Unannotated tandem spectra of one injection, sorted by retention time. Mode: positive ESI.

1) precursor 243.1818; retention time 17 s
104.106(100),
108.948(3),
176.039(3),
203.052(22),
243.180(8)

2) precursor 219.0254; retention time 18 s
84.044(6),
102.056(9),
104.097(8),
106.115(8),
112.068(6),
126.052(5),
127.014(7),
128.076(9),
130.049(11),
130.999(6),
131.032(6),
138.051(9),
139.095(8),
154.043(5),
158.121(11),
159.049(5),
174.084(7),
200.100(7),
201.056(5),
201.083(26),
201.123(8),
219.024(100)

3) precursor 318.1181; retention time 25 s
84.083(4),
116.075(4),
119.034(5),
123.042(6),
124.088(4),
132.073(4),
132.098(5),
136.073(20),
137.044(100),
138.047(14),
143.113(4),
145.050(4),
147.044(4),
147.079(6),
151.830(4),
165.053(29),
182.080(56),
183.082(10),
188.113(5),
189.122(4),
241.918(4),
274.988(3)

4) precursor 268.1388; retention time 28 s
86.096(5),
110.073(10),
132.077(5),
132.100(24),
137.045(100),
138.049(10),
251.154(4)

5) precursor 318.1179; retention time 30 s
118.086(5),
119.048(6),
121.102(6),
129.101(5),
130.049(7),
132.100(13),
133.068(6),
136.076(38),
137.045(100),
137.077(8),
138.047(10),
142.052(6),
147.047(8),
147.077(8),
153.041(6),
165.052(22),
182.079(66),
183.082(8),
255.977(6),
275.997(5),
277.053(6),
316.151(11)

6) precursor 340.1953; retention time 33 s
86.096(19),
132.101(100),
133.104(12)

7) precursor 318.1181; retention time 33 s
101.108(6),
129.099(7),
130.042(6),
132.101(15),
136.076(11),
137.045(100),
143.115(10),
144.117(6),
147.074(7),
148.062(9),
153.035(8),
157.096(7),
158.026(6),
165.052(19),
174.084(8),
182.082(47),
183.086(8),
189.126(6),
190.065(7),
195.085(7),
218.110(6),
257.246(7)

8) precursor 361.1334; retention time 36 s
130.084(10),
138.095(8),
140.015(9),
153.039(100),
154.044(11),
165.052(10),
172.972(9),
182.080(28),
184.962(13),
186.126(9),
207.066(9),
224.975(9),
231.082(31),
232.083(12),
248.086(13),
286.704(8),
301.083(11),
316.072(9),
317.112(9),
318.000(12),
359.150(10),
359.302(11)

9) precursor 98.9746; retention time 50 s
98.051(5),
98.975(100)

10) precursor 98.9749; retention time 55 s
98.822(5),
98.976(100),
99.047(11),
99.078(10)

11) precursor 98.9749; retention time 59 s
78.999(11),
98.974(100)

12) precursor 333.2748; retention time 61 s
123.115(11),
130.046(22),
158.886(14),
161.003(19),
171.147(13),
191.182(11),
199.143(21),
205.118(28),
217.083(32),
221.024(17),
221.047(11),
223.038(11),
228.137(20),
234.107(13),
245.829(12),
253.035(13),
314.183(12),
315.020(14),
318.174(13),
331.252(33),
331.696(20),
333.274(100)

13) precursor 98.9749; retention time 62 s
98.974(100)

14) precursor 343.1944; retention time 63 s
101.059(10),
101.989(8),
130.049(26),
147.070(10),
166.082(8),
197.130(9),
210.035(7),
227.106(8),
234.939(8),
244.126(18),
245.120(13),
295.196(7),
305.091(7),
313.203(9),
314.131(9),
317.141(8),
326.171(25),
327.152(11),
331.218(9),
335.659(8),
341.131(8),
343.196(100)

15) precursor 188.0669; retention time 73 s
85.064(10),
85.959(5),
97.967(9),
130.082(15),
131.968(6),
142.962(4),
146.009(11),
159.959(7),
160.051(11),
171.066(11),
177.034(9),
179.114(11),
188.068(100)

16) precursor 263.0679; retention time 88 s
102.052(17),
103.059(13),
136.076(45),
140.961(13),
142.031(92),
150.101(13),
160.041(42),
162.022(13),
178.042(12),
198.131(15),
209.098(15),
217.035(16),
218.109(13),
226.150(16),
242.109(14),
243.133(24),
244.159(26),
245.063(47),
250.067(12),
251.143(14),
252.119(14),
263.068(100)

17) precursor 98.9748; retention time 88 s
82.988(10),
87.006(13),
98.975(100)

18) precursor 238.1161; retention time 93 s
84.078(17),
95.059(18),
96.067(8),
116.071(15),
116.984(8),
123.056(80),
128.094(10),
129.102(8),
142.060(8),
147.113(12),
150.113(7),
191.072(8),
193.129(8),
201.090(8),
203.102(8),
205.051(9),
216.056(8),
220.058(12),
222.795(11),
227.043(8),
230.133(8),
238.118(100)

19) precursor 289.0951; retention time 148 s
76.022(9),
86.098(25),
91.057(7),
110.067(7),
116.068(11),
118.091(7),
120.082(7),
142.028(7),
159.096(7),
160.074(14),
168.055(7),
189.125(8),
215.118(7),
219.125(9),
227.115(15),
243.110(8),
253.129(10),
263.143(8),
271.089(8),
279.132(13),
287.160(15),
289.094(100)

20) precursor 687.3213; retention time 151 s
86.096(36),
181.094(12),
185.092(13),
196.099(13),
201.092(14),
201.125(14),
213.123(16),
227.104(16),
230.111(14),
243.131(17),
321.138(13),
328.160(13),
360.192(13),
521.736(14),
554.208(13),
666.323(13),
684.321(14),
684.375(14),
685.286(21),
685.368(14),
685.392(14),
687.318(100)

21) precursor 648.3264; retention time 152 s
86.096(18),
120.082(17),
129.102(24),
143.115(16),
187.105(19),
212.098(21),
213.121(21),
215.134(23),
217.119(31),
219.137(17),
231.130(100),
277.156(18),
299.116(18),
314.170(27),
317.132(24),
645.293(19),
645.335(47),
645.370(24),
645.823(25),
646.333(38),
646.674(21),
648.325(50)

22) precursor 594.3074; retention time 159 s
86.096(33),
110.069(18),
126.056(29),
175.106(18),
189.086(23),
199.108(28),
217.079(58),
219.144(25),
227.103(56),
247.150(18),
326.171(28),
383.192(21),
486.276(72),
486.770(73),
487.272(27),
499.261(23),
499.288(21),
542.263(23),
591.296(45),
592.309(59),
592.790(22),
594.307(100)

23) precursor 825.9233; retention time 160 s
86.099(5),
128.074(10),
136.074(11),
156.066(10),
169.074(5),
185.125(10),
213.122(30),
215.133(7),
221.089(9),
231.133(100),
232.133(13),
251.133(6),
284.164(7),
285.159(6),
299.123(33),
317.131(9),
360.185(6),
362.205(6),
638.069(6),
823.420(17),
824.360(14),
825.917(36)

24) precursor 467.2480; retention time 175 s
86.098(27),
116.072(100),
120.083(31),
129.102(49),
147.118(22),
159.091(16),
193.133(16),
209.089(18),
213.119(33),
213.158(19),
215.134(35),
225.120(49),
226.155(17),
229.150(20),
336.106(18),
350.134(17),
352.182(99),
358.213(16),
373.173(17),
464.253(19),
465.229(24),
467.250(28)

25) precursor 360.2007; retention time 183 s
86.097(68),
92.063(17),
132.098(34),
164.074(17),
183.110(21),
184.083(19),
197.079(17),
199.146(47),
199.176(26),
201.124(25),
202.120(22),
211.141(28),
215.119(22),
227.126(17),
227.173(56),
229.120(46),
229.151(100),
246.076(18),
323.187(18),
354.116(17),
358.195(21),
358.290(20)

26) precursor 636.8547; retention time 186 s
86.098(40),
120.081(28),
147.080(35),
173.127(85),
174.131(31),
201.122(40),
215.137(29),
217.154(29),
227.118(39),
229.150(32),
235.105(95),
241.083(35),
314.172(67),
364.161(30),
425.240(28),
429.231(31),
578.820(44),
633.328(66),
634.332(68),
634.817(30),
635.323(83),
636.849(100)

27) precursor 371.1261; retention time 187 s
88.969(5),
120.079(9),
145.098(6),
148.056(7),
148.076(36),
149.081(6),
166.085(100),
175.072(6),
177.103(5),
200.138(6),
201.121(8),
209.112(7),
215.139(10),
215.196(6),
226.114(5),
241.105(6),
273.153(8),
291.167(43),
292.173(9),
315.184(9),
321.229(5),
369.213(9)

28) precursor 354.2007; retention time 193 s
110.071(10),
116.069(34),
134.095(100),
135.098(12),
136.106(8),
140.140(6),
142.031(11),
144.079(8),
193.069(8),
195.077(7),
209.048(6),
223.105(17),
228.113(9),
241.153(10),
242.112(8),
243.117(8),
307.124(14),
311.128(7),
319.149(7),
337.237(9),
352.155(13),
354.198(95)

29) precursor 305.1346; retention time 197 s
82.061(5),
83.086(5),
89.056(4),
120.079(17),
121.063(4),
124.076(27),
132.106(5),
136.075(5),
159.087(5),
170.065(4),
170.105(5),
172.094(7),
172.130(6),
180.100(100),
181.103(17),
194.989(5),
200.094(8),
211.142(4),
221.156(4),
254.078(5),
303.165(51),
305.135(100)

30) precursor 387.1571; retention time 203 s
116.068(4),
120.080(3),
121.084(4),
134.095(12),
135.101(3),
138.090(3),
180.100(100),
181.103(12),
303.168(4),
305.186(28),
306.183(5),
385.216(4)

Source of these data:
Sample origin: Mus musculus
MS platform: maXis
Study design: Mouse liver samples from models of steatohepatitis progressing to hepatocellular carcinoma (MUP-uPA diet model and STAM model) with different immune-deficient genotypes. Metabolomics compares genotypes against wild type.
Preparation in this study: Extracts of mouse samples analysed by LC-MS on a maXis qTOF; extraction solvent blanks included.
Genotype: wild type
Model: MUP-uPA
Data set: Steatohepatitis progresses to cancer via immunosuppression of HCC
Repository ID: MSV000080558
